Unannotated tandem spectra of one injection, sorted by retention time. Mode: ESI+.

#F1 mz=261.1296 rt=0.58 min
85.0288|5, 98.0595|7, 104.0289|7, 121.0698|5, 127.0314|6, 127.1066|6, 133.0997|5, 135.0809|7
185.0322|10, 197.1272|12, 207.1038|7, 215.0725|6, 217.0714|6, 217.0973|6, 217.1489|7, 225.1378|6
227.0816|6, 261.1295|100

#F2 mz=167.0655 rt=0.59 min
80.0541|7, 81.0359|5, 84.9584|15, 94.0273|6, 102.9632|5, 103.0550|6, 104.0796|6, 107.0836|5
120.0796|100, 121.0834|20, 123.0380|6, 123.1149|8, 143.9955|8, 149.0603|18, 149.1152|6, 152.0374|6
154.0198|7, 167.0690|86

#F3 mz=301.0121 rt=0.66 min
145.0628|10, 155.0496|6, 159.1101|8, 171.1857|8, 181.0905|5, 185.0831|29, 186.0894|21, 190.0508|7
204.0318|7, 219.0409|8, 220.0475|8, 221.0573|100, 222.0577|10, 223.0568|10, 245.0410|6, 264.0916|5
285.1342|5, 299.1137|6

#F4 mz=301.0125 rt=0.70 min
107.0682|7, 121.0705|9, 122.0991|8, 130.0590|7, 141.0488|9, 158.0784|8, 185.0809|47, 186.0883|55
210.0545|7, 219.0419|9, 221.0574|100, 222.0638|17, 223.0511|15, 223.1122|10, 227.0614|7, 257.0485|7
269.1497|7, 299.1473|23

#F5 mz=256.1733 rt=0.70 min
85.0297|6, 89.0571|28, 90.0622|11, 101.0607|6, 109.1030|6, 111.0894|10, 133.0854|24, 134.0856|9
139.0452|5, 165.0653|6, 177.1089|10, 181.0465|6, 193.0613|6, 221.1472|7, 239.1485|100, 240.1546|22
245.0661|5, 256.1696|6

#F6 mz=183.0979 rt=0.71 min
75.0318|33, 83.0497|32, 90.0636|26, 91.0505|25, 109.0635|29, 111.0808|29, 113.0619|36, 125.0600|100
140.9555|31, 141.0230|33, 143.9312|29, 145.0247|31, 150.0625|49, 156.1343|47, 159.9306|39, 159.9664|39
165.1135|61, 167.0681|64

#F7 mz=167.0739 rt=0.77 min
84.9562|71, 95.0469|44, 98.0670|33, 107.0474|29, 109.0583|58, 121.0831|46, 125.9850|28, 126.0160|36
132.0454|31, 135.0179|100, 139.0738|29, 149.0947|33, 151.0405|25, 151.0590|38, 152.0421|29, 155.0290|40
155.0567|44, 165.0575|38

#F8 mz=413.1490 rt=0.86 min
154.9743|27, 157.1022|28, 180.0967|48, 183.1047|100, 188.0741|51, 213.1637|33, 221.0693|60, 225.0760|36
232.0464|33, 233.0303|31, 250.0904|47, 253.1118|50, 270.0213|32, 297.0545|30, 307.1277|31, 336.0959|41
357.1243|31, 371.1333|34

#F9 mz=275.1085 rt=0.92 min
99.0395|6, 109.0684|6, 113.9920|6, 147.0240|6, 151.1088|6, 163.1058|6, 165.0938|9, 180.0880|7
181.0864|7, 197.0803|8, 207.0781|8, 213.0741|7, 214.1042|9, 232.0521|7, 241.1063|16, 256.0794|7
257.0648|8, 275.1092|100

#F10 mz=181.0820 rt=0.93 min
82.0673|7, 97.0624|6, 99.0449|8, 112.0751|6, 113.0004|12, 127.0069|22, 139.9647|18, 141.9651|5
145.0990|8, 146.0171|8, 146.9765|5, 149.0155|9, 151.0394|5, 159.9669|8, 162.1255|6, 171.0898|13
176.9764|6, 181.0849|100

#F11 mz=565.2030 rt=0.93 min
110.0608|5, 118.0659|9, 141.0457|5, 144.0769|6, 146.0618|15, 188.0694|69, 189.0720|12, 205.0939|100
205.9364|5, 206.0993|12, 309.0819|5, 325.1289|5, 375.1737|6, 383.0858|8, 405.1330|5, 415.1692|5
536.1817|6, 563.2421|5

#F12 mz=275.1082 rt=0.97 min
84.9943|5, 95.0460|4, 122.0577|5, 123.0769|5, 128.0636|5, 152.1074|4, 188.0065|4, 196.0987|7
197.1056|5, 215.0643|6, 217.1043|10, 218.0841|6, 231.0546|13, 241.1052|4, 251.0892|4, 252.9192|5
257.1463|4, 275.1083|100

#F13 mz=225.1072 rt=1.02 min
98.9798|12, 101.0242|7, 111.0465|8, 118.9256|6, 132.0258|6, 133.0870|5, 136.0766|8, 136.9297|6
149.0935|7, 151.0481|8, 151.1136|7, 154.9397|5, 157.0217|7, 165.0527|5, 191.1341|7, 203.0610|7
216.0716|9, 225.1095|100

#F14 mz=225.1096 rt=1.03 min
95.0836|5, 121.0066|6, 129.0385|6, 131.9763|7, 139.0752|6, 148.0330|6, 149.0568|5, 151.1134|5
166.1235|5, 167.1104|7, 178.0506|7, 188.0886|6, 201.0553|6, 205.1167|5, 208.0643|6, 209.0302|5
209.1474|7, 225.1105|100

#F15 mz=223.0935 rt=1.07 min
86.0965|4, 99.0321|5, 99.0460|5, 117.0371|4, 127.1135|6, 137.0603|15, 143.0767|6, 150.1260|5
161.0685|6, 176.0895|5, 177.0548|6, 177.1000|6, 178.0730|5, 183.0630|5, 207.1244|5, 218.8814|5
219.0550|5, 223.0937|100

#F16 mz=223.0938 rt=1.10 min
123.0440|3, 136.0730|3, 137.0636|4, 141.0885|3, 149.0948|3, 162.0460|3, 163.0722|3, 164.0567|4
192.0265|3, 204.0670|3, 204.0990|5, 205.0790|3, 207.0994|5, 213.0964|3, 214.1130|3, 218.9909|4
219.0445|3, 223.0950|100

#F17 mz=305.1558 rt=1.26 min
137.0637|10, 139.0379|3, 141.0736|4, 151.0803|3, 167.0716|6, 175.0668|4, 186.0556|3, 198.9435|3
234.0646|4, 242.0953|3, 267.0586|3, 271.0941|4, 283.1018|3, 284.0192|3, 288.0565|5, 301.7079|4
303.0528|4, 305.1559|100

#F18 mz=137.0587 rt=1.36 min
94.0411|7, 95.0498|12, 95.0809|10, 107.0203|5, 118.8902|10, 121.0397|7, 122.0231|6, 137.0601|100

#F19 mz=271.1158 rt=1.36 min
87.0794|10, 139.0365|12, 141.0505|14, 168.0791|10, 181.0625|10, 183.0616|9, 191.0286|11, 197.0919|9
209.0682|10, 210.0441|10, 228.1161|25, 239.9725|9, 241.0840|14, 251.1284|9, 253.0979|9, 254.1577|10
269.1205|11, 271.1183|100

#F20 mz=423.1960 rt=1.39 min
123.0438|4, 139.0428|5, 147.0446|3, 165.0933|2, 181.0482|4, 195.1026|3, 217.0906|3, 223.0919|100
224.0950|14, 225.1107|23, 226.1171|4, 241.1033|2, 241.1400|2, 244.1023|2, 265.1243|3, 267.1564|3
291.0904|12

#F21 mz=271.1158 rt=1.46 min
107.0335|62, 144.0455|69, 149.0042|67, 152.0592|91, 157.0891|64, 165.0975|67, 171.0618|62, 173.0319|62
185.1044|62, 199.0699|64, 211.0938|100, 212.0816|60, 219.0916|64, 228.1067|69, 231.0876|69, 240.0811|91
253.0221|67, 255.1019|100

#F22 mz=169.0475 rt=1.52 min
79.0566|2, 81.0321|2, 108.0216|2, 109.0269|13, 109.0632|4, 111.0066|2, 111.0425|6, 126.0273|10
137.0371|2, 139.0516|6, 139.9761|2, 141.0533|44, 141.0880|3, 142.0560|6, 150.0589|2, 151.0744|7
155.0481|2, 169.0493|100

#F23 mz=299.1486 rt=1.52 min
89.0576|32, 91.0749|4, 126.0903|4, 130.1527|5, 133.0844|32, 137.0571|10, 151.0944|6, 177.1124|6
186.0159|4, 188.0619|3, 194.0231|4, 234.0658|4, 239.1476|4, 240.1541|6, 245.0673|4, 283.1744|100
284.1800|7, 297.1307|11

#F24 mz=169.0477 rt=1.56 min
81.0715|2, 85.0636|2, 107.0854|2, 109.0289|12, 109.0669|5, 110.0350|2, 111.0063|6, 111.0474|3
123.1147|2, 126.0307|7, 128.9765|3, 137.0110|2, 141.0533|60, 145.0576|3, 151.0383|4, 151.0778|5
153.0188|3, 169.0482|100

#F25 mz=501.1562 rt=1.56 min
135.0542|8, 137.0595|12, 198.0895|7, 209.0130|7, 225.1161|8, 227.1371|8, 269.1350|11, 299.1494|12
309.0761|7, 312.0757|9, 338.1004|8, 352.0446|8, 366.1389|8, 367.0936|8, 400.0793|7, 401.1255|12
499.1617|15, 501.1606|100

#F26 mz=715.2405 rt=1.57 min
185.0819|10, 213.0125|6, 244.1471|6, 277.0337|8, 280.0196|6, 295.0593|7, 336.8996|5, 358.1039|6
367.0990|8, 369.1165|100, 370.1193|22, 373.1217|6, 417.9576|6, 445.1007|8, 471.1967|6, 493.1156|6
499.1562|6, 573.1414|6

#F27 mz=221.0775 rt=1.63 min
81.0699|8, 99.0899|6, 137.0909|7, 142.0905|10, 145.0656|6, 158.9975|6, 168.0377|6, 168.0708|10
180.0378|8, 184.0957|7, 186.0444|8, 187.0418|9, 192.0978|12, 199.9852|9, 203.0858|6, 204.0802|10
205.0793|8, 221.0814|100

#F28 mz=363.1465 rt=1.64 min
123.0433|15, 125.0582|22, 153.0529|13, 156.0921|14, 167.0711|100, 168.0710|17, 181.0475|81, 185.0797|40
186.0804|14, 204.0818|12, 229.0539|11, 230.0642|10, 257.0685|11, 277.0681|12, 326.0893|10, 343.1129|14
346.1407|11, 361.1506|11

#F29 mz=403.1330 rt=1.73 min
83.0886|9, 85.0271|7, 93.0665|9, 123.1187|9, 136.0452|8, 155.0399|8, 183.0061|7, 188.0665|9
195.0153|7, 217.0661|9, 237.0933|9, 241.1096|15, 269.0313|7, 276.1132|7, 324.1245|8, 377.0831|7
383.1063|7, 403.1385|100

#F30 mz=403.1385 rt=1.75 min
165.1264|6, 175.0449|7, 185.0804|8, 209.0773|11, 217.1000|7, 246.0476|5, 270.9384|6, 271.1701|6
280.9981|7, 317.1277|11, 342.0968|6, 350.1140|7, 358.9896|5, 368.2007|5, 378.1200|5, 385.1223|6
390.1771|6, 403.1376|100

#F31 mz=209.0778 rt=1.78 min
95.0483|6, 99.0376|8, 135.1092|8, 136.0893|6, 136.1127|7, 149.0928|7, 151.0815|7, 151.1450|6
163.0661|6, 165.1338|6, 166.1207|6, 177.0493|5, 178.0587|5, 187.1885|5, 195.0696|7, 207.0633|6
207.1017|7, 209.0792|100

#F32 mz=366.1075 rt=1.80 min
125.0586|11, 154.0613|29, 167.0744|33, 168.0776|13, 170.0562|10, 181.0135|11, 185.0784|100, 186.0795|13
189.0419|13, 219.0125|14, 273.1100|18, 287.0546|14, 294.0848|15, 295.0965|12, 306.0835|14, 313.0705|14
321.1206|11, 329.1008|12

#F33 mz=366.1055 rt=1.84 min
99.0377|12, 143.0081|10, 153.0571|25, 154.0644|18, 167.0694|20, 168.0630|11, 185.0813|100, 186.0787|28
188.0982|14, 219.0141|13, 223.0234|13, 273.0769|10, 285.0874|16, 294.0876|13, 347.1683|26, 348.1673|13
364.1697|18, 366.1065|38

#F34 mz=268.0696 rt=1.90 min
107.0777|56, 110.9703|53, 161.0298|58, 161.0965|58, 173.1263|88, 178.1032|65, 180.1208|70, 181.1024|77
191.1073|56, 192.0695|72, 203.0296|53, 219.0142|65, 223.0717|58, 231.0247|65, 240.0048|58, 249.1424|88
251.1685|60, 252.0906|100

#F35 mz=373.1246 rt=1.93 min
133.0628|10, 167.0720|10, 177.1122|11, 193.0822|9, 198.0858|8, 207.1208|9, 238.0813|9, 241.1417|9
242.1529|8, 259.0632|8, 271.1255|8, 272.1056|7, 294.1449|11, 314.0965|8, 337.3595|8, 357.2154|100
371.1724|10, 373.1263|97

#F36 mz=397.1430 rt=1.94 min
106.0345|6, 112.0923|7, 128.1056|6, 166.1009|7, 167.0701|100, 176.9772|8, 183.0176|5, 207.1043|5
215.0680|8, 243.1597|8, 267.1781|6, 284.9660|6, 301.1005|8, 302.1129|9, 314.1185|6, 333.1219|7
363.1781|9, 397.1462|75

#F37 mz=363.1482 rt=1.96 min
123.0418|5, 167.0694|100, 168.0732|10, 209.0716|2, 212.0928|3, 273.1093|4, 301.1078|8, 305.1607|2
313.1096|6, 314.1103|3, 333.1302|5, 334.1354|2, 345.1316|4, 347.1694|3

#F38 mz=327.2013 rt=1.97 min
86.0978|5, 87.0446|6, 89.0590|100, 90.0636|7, 133.0847|90, 134.0883|10, 149.0993|5, 177.1129|37
178.1156|8, 181.0466|4, 183.0980|5, 195.1283|4, 221.1350|9, 239.1440|5, 240.1577|4, 283.1750|10
325.1620|15, 327.2025|83

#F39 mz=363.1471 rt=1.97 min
123.0405|3, 152.0459|5, 167.0312|2, 167.0695|100, 168.0737|11, 185.0891|3, 191.0711|2, 213.0869|2
243.0658|2, 286.0858|2, 301.1092|2, 305.1537|6, 313.1080|4, 333.1382|4, 345.1360|6, 346.1364|2

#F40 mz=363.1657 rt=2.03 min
149.0638|2, 165.0947|3, 167.0705|6, 171.0387|2, 183.0725|3, 189.0469|3, 199.1826|2, 233.1142|2
246.1716|2, 255.0215|2, 255.1158|3, 273.0232|2, 305.1643|5, 306.0855|3, 343.2209|2, 345.1071|3
361.2232|3, 363.1627|100

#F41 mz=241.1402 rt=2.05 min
96.0430|6, 99.0435|6, 99.0832|6, 119.0178|6, 134.9438|6, 135.1194|6, 136.9210|6, 163.1130|8
167.1127|6, 170.9400|8, 175.1492|6, 181.0438|9, 182.9442|6, 195.0354|7, 197.1316|7, 223.1439|12
233.0963|6, 241.1419|100

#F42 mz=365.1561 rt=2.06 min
121.1004|5, 163.0848|3, 174.0799|3, 189.1116|3, 204.0517|3, 262.1438|4, 265.1065|3, 274.0930|4
275.0862|3, 282.0865|5, 284.1305|3, 301.0813|3, 305.0658|4, 305.1564|21, 336.1709|3, 348.1694|3
363.1608|99, 365.1577|100

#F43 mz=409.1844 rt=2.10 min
151.0740|2, 182.0808|2, 183.1026|2, 209.0772|4, 215.0597|2, 225.1092|2, 259.0646|2, 261.0891|2
278.1660|2, 319.1110|3, 367.6765|2, 368.2232|3, 371.1015|2, 391.1964|4, 392.2014|3, 393.1925|2
407.1891|10, 409.1830|100

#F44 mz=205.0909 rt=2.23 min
100.9910|1, 126.0421|1, 128.0973|2, 129.1206|1, 132.9605|1, 139.0553|2, 145.0151|5, 148.0561|1
149.0887|1, 161.0625|9, 162.0661|3, 163.0281|2, 163.0480|2, 170.1223|2, 174.0745|1, 183.0778|12
184.0637|2, 205.0901|100

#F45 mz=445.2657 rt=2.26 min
89.0581|52, 101.0569|11, 133.0853|54, 134.0894|15, 163.0714|11, 171.1223|12, 177.1142|25, 195.0947|10
219.1220|12, 221.1439|22, 233.1337|15, 249.0776|12, 265.1402|13, 267.1606|25, 295.1768|30, 357.2160|12
411.2162|11, 445.2671|100

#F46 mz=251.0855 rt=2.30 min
109.0641|95, 123.0814|60, 130.0709|74, 160.0512|76, 161.0969|57, 162.0403|79, 176.0429|100, 182.9965|60
186.0764|62, 187.0398|62, 193.0865|74, 197.0540|67, 197.1194|74, 206.0820|71, 215.1575|57, 229.0699|57
235.1284|62, 242.1138|74

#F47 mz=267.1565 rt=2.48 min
115.0473|6, 129.0717|8, 135.0854|5, 144.0606|4, 159.0857|5, 167.1102|5, 170.0921|4, 173.0997|6
191.1096|9, 203.0666|5, 231.1358|6, 234.0866|4, 237.0935|5, 249.1131|31, 249.1518|7, 250.1205|8
265.1410|5, 267.1570|100

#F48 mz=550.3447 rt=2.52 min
89.0584|31, 133.0836|37, 145.0843|5, 189.1125|6, 219.1048|5, 291.1132|5, 295.1531|5, 307.1523|8
321.1439|5, 323.1416|7, 481.2668|9, 482.2602|5, 489.2861|5, 533.3173|100, 534.3214|26, 535.3217|6
548.3112|5, 550.3437|48

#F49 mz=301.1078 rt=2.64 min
121.0624|12, 123.0782|14, 127.0739|33, 137.0609|11, 151.1122|17, 169.1194|14, 181.0626|16, 187.0780|16
189.1217|11, 241.0806|25, 243.0642|12, 264.0772|11, 265.1450|15, 267.1568|11, 286.0878|17, 290.0918|12
299.1495|28, 301.1082|100

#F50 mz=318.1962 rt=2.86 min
80.0542|25, 89.0582|100, 102.0694|25, 124.0810|23, 133.0850|95, 134.0873|7, 146.0960|12, 155.1000|27
167.0332|22, 168.1078|8, 168.1257|6, 177.1121|35, 183.1001|7, 184.0983|7, 199.1215|8, 213.1059|10
221.1387|13, 283.1555|18

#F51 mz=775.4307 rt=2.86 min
133.0855|1, 177.1120|1, 754.4517|1, 755.4523|1, 771.4788|4, 772.4854|3, 773.4862|1, 775.4308|100

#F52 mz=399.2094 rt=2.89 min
89.0592|8, 133.0863|3, 159.0811|1, 167.0690|2, 203.1082|1, 211.0938|4, 217.0861|1, 247.1312|1
291.1604|1, 305.1599|1, 352.6753|1, 361.1852|1, 374.6873|1, 388.2189|5, 393.2055|3, 396.7027|16
397.2013|7, 399.2086|100

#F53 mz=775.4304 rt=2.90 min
133.0838|1, 134.0885|1, 754.4507|1, 755.4573|1, 771.4764|2, 772.4762|1, 775.4297|100

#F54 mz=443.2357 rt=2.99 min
89.0589|8, 133.0840|6, 177.1110|2, 189.0421|2, 269.1469|2, 305.1536|2, 349.1845|3, 361.1847|2
393.2110|3, 405.2101|2, 432.2450|8, 432.7470|3, 433.2469|2, 437.2363|3, 440.2264|12, 440.7285|25
441.2311|8, 443.2359|100

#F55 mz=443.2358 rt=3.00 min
89.0585|8, 90.0643|1, 133.0847|6, 177.1114|2, 247.1320|1, 305.1563|1, 349.1826|2, 388.2193|1
393.2108|3, 405.2073|2, 432.2451|9, 432.7463|4, 437.2324|3, 440.2252|8, 440.7292|15, 441.2301|6
441.7289|2, 443.2355|100

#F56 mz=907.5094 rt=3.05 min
89.0599|1, 133.0870|1, 177.1114|1, 886.5405|1, 903.5556|4, 904.5560|2, 905.5873|1, 907.5088|100

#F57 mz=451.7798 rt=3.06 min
87.0425|14, 89.0592|100, 101.0589|16, 133.0850|83, 177.1118|38, 189.1089|8, 214.1258|9, 221.1367|14
265.1642|8, 349.1838|9, 361.1819|9, 393.2079|18, 405.2122|11, 437.2310|14, 443.2646|22, 443.7674|11
449.2348|21, 450.2276|8

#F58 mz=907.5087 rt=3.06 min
89.0580|1, 133.0844|1, 499.1931|1, 886.5266|1, 903.5515|3, 904.5365|1, 904.5776|1, 905.5680|1
907.5088|100

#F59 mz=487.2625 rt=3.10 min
89.0593|12, 133.0844|8, 177.1118|3, 269.1468|3, 313.1742|3, 349.1819|2, 393.2069|2, 405.2098|2
437.2330|3, 449.2424|2, 476.2698|12, 476.7741|7, 481.2602|3, 484.2534|29, 484.7540|19, 485.2601|7
485.7559|2, 487.2617|100

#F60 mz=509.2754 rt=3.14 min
89.0590|11, 133.0849|9, 177.1122|4, 181.0484|10, 305.1548|2, 343.0979|2, 349.1823|2, 393.2064|3
405.2093|2, 437.2341|4, 481.2611|2, 498.2838|10, 498.7854|7, 499.2906|3, 506.2672|24, 506.7669|20
507.2688|8, 509.2753|100

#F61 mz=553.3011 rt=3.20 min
89.0587|7, 133.0849|8, 177.1116|4, 233.0699|1, 349.1844|2, 393.2100|3, 437.2347|3, 481.2592|3
525.2861|3, 537.2910|2, 542.3112|14, 542.8118|9, 543.3139|2, 550.2933|23, 550.7953|14, 551.2980|6
551.7902|2, 553.3012|100

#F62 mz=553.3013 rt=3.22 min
89.0592|8, 133.0850|9, 177.1103|3, 233.0690|2, 247.1368|2, 349.1816|2, 393.2087|3, 437.2323|3
481.2607|3, 525.2877|3, 537.2847|2, 542.3098|15, 542.8123|12, 543.3132|3, 550.2927|23, 550.7966|13
551.2991|8, 553.3010|100

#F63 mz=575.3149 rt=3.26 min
89.0587|6, 133.0844|6, 177.1111|4, 247.1359|2, 393.2115|1, 437.2318|2, 449.2345|2, 481.2601|2
525.2879|2, 542.3109|1, 564.3243|16, 564.8247|11, 565.3276|3, 569.3150|1, 572.3051|21, 572.8109|14
573.3247|8, 575.3152|100

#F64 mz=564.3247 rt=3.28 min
89.0584|100, 101.0570|15, 133.0853|85, 134.0890|12, 150.0857|13, 177.1123|41, 178.1173|15, 221.1364|21
232.1216|11, 274.1202|13, 291.1581|11, 309.1757|19, 313.1749|15, 393.2081|14, 525.2847|18, 537.2996|11
562.3381|13, 564.3193|28

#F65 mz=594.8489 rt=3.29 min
89.0582|44, 133.0853|52, 177.1114|34, 221.1435|9, 335.1893|10, 393.2061|10, 481.2627|20, 525.2903|14
569.3115|12, 575.3414|12, 581.3137|8, 583.8596|28, 584.3582|10, 584.8613|11, 586.3373|100, 586.8364|72
587.3339|20, 593.3071|17

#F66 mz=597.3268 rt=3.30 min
89.0590|7, 131.0694|3, 133.0844|7, 177.1115|4, 181.0481|2, 221.1387|2, 343.1653|2, 393.2076|2
437.2336|2, 525.2855|2, 581.3215|3, 586.3342|14, 586.8361|11, 587.3461|4, 594.3191|23, 594.8246|14
595.3320|8, 597.3264|100

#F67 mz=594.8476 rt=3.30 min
89.0593|100, 101.0575|11, 133.0851|70, 134.0885|12, 177.1107|30, 437.2382|13, 449.2380|11, 481.2619|13
537.2883|10, 569.3139|11, 581.3203|17, 583.8453|14, 584.3654|20, 586.3374|72, 586.8362|52, 587.3362|15
593.2748|22, 593.3204|20

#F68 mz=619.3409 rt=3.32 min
89.0578|5, 133.0859|7, 269.9362|7, 289.9415|6, 331.9519|8, 393.9666|10, 413.9759|7, 455.9915|7
475.9944|6, 477.9882|11, 540.0052|22, 558.0182|8, 608.3505|14, 608.8517|10, 616.3323|20, 616.8376|13
617.3588|9, 619.3412|100

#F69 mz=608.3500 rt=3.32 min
89.0585|86, 101.0590|9, 133.0856|100, 177.1105|35, 221.1357|12, 247.1351|12, 269.1411|9, 291.1611|9
405.2047|8, 437.2379|12, 481.2601|14, 525.2824|20, 569.3158|10, 597.3655|15, 597.8564|11, 605.8725|17
606.3726|13, 608.3483|38

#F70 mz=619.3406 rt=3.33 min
89.0591|13, 227.9261|14, 229.9216|11, 245.9352|12, 247.9322|13, 269.9367|13, 331.9529|17, 393.9702|27
475.9938|19, 477.9890|19, 540.0034|54, 558.0151|19, 608.3484|16, 608.8515|13, 616.3276|19, 616.8572|12
617.3591|14, 619.3398|100

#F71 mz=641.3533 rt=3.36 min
89.0594|4, 133.0847|5, 151.0396|2, 177.1109|3, 181.0466|2, 184.0737|3, 221.1383|2, 233.0802|2
417.1516|3, 525.2904|4, 569.3054|3, 613.3345|2, 630.3629|10, 630.8655|10, 638.3397|14, 638.8522|13
639.3765|8, 641.3536|100

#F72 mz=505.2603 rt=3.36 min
89.0577|3, 163.1069|2, 189.1139|2, 207.1117|2, 229.1344|2, 245.1335|3, 249.1213|2, 249.1615|2
292.1481|2, 308.1337|2, 417.2214|2, 427.0626|2, 459.2564|3, 460.2596|2, 488.2501|2, 502.2748|2
503.2487|7, 505.2607|100

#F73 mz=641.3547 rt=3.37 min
89.0583|21, 133.0852|21, 137.0568|6, 151.0409|10, 167.0705|7, 177.1150|9, 184.0712|5, 313.0945|6
417.1563|7, 481.2594|5, 630.3622|10, 630.8638|14, 631.3630|5, 638.3422|12, 638.8527|11, 639.2676|6
639.3592|10, 641.3535|100

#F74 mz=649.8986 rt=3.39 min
87.0423|19, 89.0593|100, 90.0619|15, 133.0848|87, 134.0883|19, 177.1099|63, 310.6974|16, 349.1813|20
388.1784|17, 525.2866|28, 526.2918|16, 613.3362|19, 625.3396|15, 641.3926|33, 641.8696|17, 642.3904|15
647.3005|21, 648.3497|41
